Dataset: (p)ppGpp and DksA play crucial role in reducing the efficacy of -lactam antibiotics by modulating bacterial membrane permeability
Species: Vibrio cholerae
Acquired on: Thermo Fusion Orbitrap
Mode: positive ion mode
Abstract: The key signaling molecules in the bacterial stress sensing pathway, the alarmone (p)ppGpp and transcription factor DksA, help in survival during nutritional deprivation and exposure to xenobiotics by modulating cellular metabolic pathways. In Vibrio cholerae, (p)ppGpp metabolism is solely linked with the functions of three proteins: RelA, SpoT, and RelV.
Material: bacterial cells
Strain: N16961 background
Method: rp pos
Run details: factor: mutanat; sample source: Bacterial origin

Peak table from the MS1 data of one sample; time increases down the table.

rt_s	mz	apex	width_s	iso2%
578	457.3501	1.1e4	11	-
578	129.0911	9.9e3	11	-
578	533.2747	9.6e3	11	-
578	288.2251	8.6e3	12	-
580	239.1252	1.2e4	12	-
582	207.1376	1.7e4	16	-
582	478.3680	1.5e4	20	-
582	229.1799	1.1e4	21	-
582	221.1173	1.0e4	12	-
582	277.2650	8.3e3	18	-
584	189.1274	1.7e4	16	-
584	379.2820	1.4e4	16	-
584	320.3161	1.3e4	53	-
584	197.0178	1.0e4	21	-
584	202.0331	9.7e3	39	-
586	162.9913	1.7e4	11	-
586	270.2792	1.6e4	16	-
586	275.1614	1.5e4	9	-
586	451.3395	1.3e4	18	-
586	162.9737	1.1e4	35	-
586	140.0319	1.0e4	27	-
586	823.4825	9.9e3	14	-
586	120.9809	8.5e3	11	-
586	127.0346	8.3e3	27	-
587	761.4898	2.4e4	37	-
587	505.2537	2.3e4	32	-
587	483.2718	2.3e4	46	-
587	199.0941	1.4e4	57	-
587	371.1628	1.4e4	59	-
587	515.2639	1.3e4	11	-
587	373.3789	1.2e4	12	-
587	845.4639	9.8e3	23	-
587	329.1723	9.3e3	23	-
587	353.1947	8.6e3	11	-
587	828.4003	7.5e3	20	-
589	187.1118	1.7e4	14	-
589	513.2484	1.5e4	14	-
589	105.0398	9.7e3	12	-
589	739.4497	8.7e3	30	-
589	121.0165	8.1e3	23	-
